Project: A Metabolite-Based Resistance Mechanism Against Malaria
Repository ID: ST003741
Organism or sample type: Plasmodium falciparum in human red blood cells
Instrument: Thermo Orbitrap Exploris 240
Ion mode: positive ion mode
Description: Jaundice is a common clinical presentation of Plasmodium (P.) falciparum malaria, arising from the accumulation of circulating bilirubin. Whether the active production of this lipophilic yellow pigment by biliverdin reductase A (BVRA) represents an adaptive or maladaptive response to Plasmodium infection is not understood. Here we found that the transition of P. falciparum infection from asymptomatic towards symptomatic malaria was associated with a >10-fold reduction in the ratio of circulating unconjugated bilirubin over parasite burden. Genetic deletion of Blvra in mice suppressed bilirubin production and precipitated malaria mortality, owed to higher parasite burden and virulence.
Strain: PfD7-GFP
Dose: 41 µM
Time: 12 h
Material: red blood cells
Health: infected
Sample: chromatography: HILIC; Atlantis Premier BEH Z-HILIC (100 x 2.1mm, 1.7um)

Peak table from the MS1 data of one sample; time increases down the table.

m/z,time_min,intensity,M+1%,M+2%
115.123,10.12,4.0e5,-,-
184.985,10.13,4.1e5,-,-
139.123,10.15,3.1e5,-,-
167.013,10.15,1.9e5,-,-
112.095,10.19,8.2e4,-,-
177.024,10.21,5.2e5,5,-
87.055,10.21,3.6e5,-,-
192.998,10.21,1.9e5,-,-
343.015,10.21,1.1e5,-,-
284.106,10.22,1.9e5,-,-
331.060,10.22,1.4e5,-,-
321.033,10.22,1.2e5,-,-
252.144,10.22,1.1e5,-,-
303.061,10.22,8.4e4,-,-
890.586,10.22,7.9e4,-,-
225.126,10.24,4.3e5,10,5
130.159,10.24,3.1e5,-,-
72.081,10.24,3.0e5,-,-
155.042,10.24,2.1e5,-,-
171.016,10.24,1.6e5,-,-
104.107,10.24,8.2e4,-,-
116.034,10.24,8.1e4,-,-
347.034,10.24,7.0e4,-,-
60.044,10.25,1.6e5,-,-
434.127,10.25,1.2e5,-,-
537.194,10.25,9.5e4,-,-
88.039,10.25,9.2e4,-,-
504.211,10.25,7.6e4,-,-
247.108,10.27,4.2e5,-,-
132.102,10.27,3.7e5,-,-
841.221,10.27,7.3e4,-,-
110.057,10.28,1.4e5,-,-
194.117,10.30,4.4e5,-,-
115.123,10.30,3.9e5,-,-
139.123,10.30,3.0e5,-,-
365.105,10.30,8.1e4,-,-
144.138,10.31,7.8e4,-,-
841.278,10.31,7.0e4,-,-
130.159,10.33,2.9e5,-,-
189.134,10.41,1.1e5,-,-
195.154,10.41,9.6e4,-,-
275.008,10.42,9.9e4,-,-
118.122,10.42,6.5e4,-,-
182.165,10.44,2.0e5,-,-
393.339,10.44,7.6e4,-,-
114.091,10.45,1.4e5,-,-
293.116,10.45,8.7e4,-,-
184.985,10.47,4.8e5,-,-
184.181,10.48,2.5e5,-,-
247.057,10.48,1.7e5,-,-
157.133,10.50,1.1e5,-,-
74.095,10.50,9.1e4,-,-
146.165,10.52,4.6e5,-,-
113.107,10.52,4.6e5,-,-
115.123,10.52,4.4e5,-,-
143.154,10.52,1.3e5,-,-
116.107,10.53,1.1e5,-,-
115.123,10.56,4.2e5,-,-
231.097,10.56,3.3e5,10,-
113.107,10.58,4.4e5,-,-
90.091,10.58,1.3e5,-,-
365.105,10.61,1.7e5,15,-
433.092,10.61,9.3e4,21,-
593.344,10.61,6.7e4,63,-
255.101,10.62,4.8e5,9,3
323.144,10.62,4.2e5,13,-
344.091,10.64,1.3e5,-,-
184.985,10.69,5.1e5,-,-
113.107,10.69,4.4e5,-,-
404.213,10.69,8.7e4,-,-
217.061,10.72,8.8e4,-,-
274.092,10.76,4.8e5,12,-
130.159,10.76,3.0e5,-,-
314.084,10.76,1.2e5,13,-
292.102,10.76,1.0e5,-,-
159.076,10.84,1.7e5,-,-
198.085,10.84,1.4e5,-,-
194.117,10.89,3.9e5,-,-
74.098,10.89,9.0e4,-,-
348.070,10.90,4.3e5,11,-
74.098,10.92,1.2e5,-,-
890.823,10.92,8.1e4,-,-
214.059,10.93,9.2e4,-,-
146.165,10.95,5.4e5,-,-
118.086,10.95,4.8e5,-,-
194.117,10.95,4.2e5,-,-
263.082,10.95,1.0e5,-,-
841.277,10.96,9.3e4,-,-
218.125,10.98,2.1e5,-,-
147.076,10.98,1.5e5,-,-
495.078,10.98,1.0e5,20,-
290.134,10.98,7.1e4,-,-
102.055,11.00,3.8e5,-,-
192.024,11.00,2.8e5,-,-
351.033,11.00,2.1e5,-,-
333.060,11.00,1.5e5,12,-
277.062,11.00,1.1e5,-,-
353.028,11.00,7.6e4,-,-
517.059,11.00,6.7e4,-,-
480.113,11.00,6.7e4,-,-
84.044,11.01,5.5e5,5,-
148.064,11.01,1.5e5,20,-
199.127,11.01,1.2e5,-,-
373.015,11.01,1.0e5,-,-
227.034,11.01,8.2e4,-,-
207.998,11.01,8.2e4,-,-
118.086,11.03,5.0e5,-,-
102.128,11.03,2.6e5,-,-
233.161,11.03,1.7e5,-,-
841.389,11.04,9.6e4,-,-
283.143,11.04,7.1e4,-,-
132.102,11.06,3.4e5,-,-
397.205,11.07,7.8e4,19,-
216.063,11.10,5.8e5,6,-
238.045,11.10,1.1e5,-,-
130.159,11.16,2.8e5,-,-
194.117,11.20,3.7e5,-,-
890.941,11.21,7.9e4,-,-
369.075,11.27,1.2e5,-,-
841.222,11.27,1.2e5,-,-
392.151,11.27,9.8e4,-,-
118.086,11.29,4.8e5,-,-
308.077,11.30,7.5e4,-,-
198.123,11.32,4.8e5,8,-
288.101,11.32,1.3e5,-,-
374.301,11.32,1.2e5,26,-
797.106,11.32,1.0e5,-,-
346.038,11.32,8.2e4,-,-
368.028,11.32,7.0e4,-,-
346.046,11.33,4.8e5,10,8
637.156,11.33,1.9e5,24,-
309.088,11.33,1.6e5,-,-
409.153,11.33,1.0e5,-,-
364.010,11.33,8.0e4,-,-
890.587,11.33,8.0e4,-,-
179.048,11.33,7.9e4,-,-
146.165,11.35,4.7e5,7,-
615.174,11.35,3.5e5,46,-
352.054,11.35,1.5e5,-,-
797.000,11.35,1.2e5,-,-
283.143,11.35,7.3e4,-,-
206.653,11.37,1.7e5,-,-
841.222,11.37,1.1e5,-,-
841.388,11.38,1.3e5,-,-
841.445,11.38,8.5e4,-,-
344.227,11.43,7.3e4,-,-
309.129,11.47,1.6e5,12,-
252.107,11.49,1.2e5,-,-
890.882,11.50,9.0e4,-,-
796.948,11.50,8.5e4,-,-
156.149,11.52,1.7e5,11,14
457.168,11.54,2.6e5,17,12
393.339,11.55,7.0e4,29,-
179.630,11.58,1.6e5,-,-
841.166,11.58,1.1e5,-,-
474.103,11.60,2.8e5,14,-
708.510,11.61,6.6e4,-,-
130.159,11.64,3.1e5,-,-
375.321,11.64,1.8e5,25,-
797.106,11.64,1.0e5,-,-
411.296,11.64,7.5e4,-,-
190.979,11.66,6.9e4,-,-
100.112,11.71,1.8e5,-,-
240.180,11.71,1.7e5,-,-
206.650,11.71,8.6e4,-,-
113.107,11.72,4.1e5,-,-
841.389,11.72,1.7e5,-,-
841.557,11.72,1.5e5,-,-
137.046,11.72,1.0e5,-,-
841.166,11.74,1.4e5,-,-
797.000,11.74,1.3e5,-,-
223.634,11.75,1.4e5,17,-
446.260,11.77,1.5e5,21,-
284.206,11.77,1.4e5,-,-
796.948,11.77,1.2e5,-,-
797.264,11.77,1.1e5,-,-
207.155,11.77,9.4e4,-,-
215.148,11.77,7.6e4,-,-
357.234,11.78,2.1e5,-,-
357.263,11.78,2.1e5,17,-
74.098,11.78,1.9e5,-,-
890.705,11.80,2.1e5,-,-
253.085,11.80,7.4e4,-,-
891.177,11.80,7.2e4,-,-
194.117,11.81,3.7e5,-,-
890.587,11.81,1.3e5,-,-
457.175,11.81,1.0e5,-,-
490.250,11.81,8.3e4,-,-
309.129,11.81,7.1e4,-,-
358.246,11.83,3.0e5,-,-
387.010,11.83,1.5e5,-,-
841.055,11.83,1.3e5,-,-
757.150,11.83,1.2e5,-,-
503.180,11.83,1.1e5,-,-
841.333,11.84,3.1e5,-,-
797.105,11.84,1.7e5,-,-
303.067,11.84,1.3e5,-,-
393.018,11.84,1.3e5,-,-
179.627,11.84,9.2e4,-,-
852.473,11.84,6.6e4,-,-
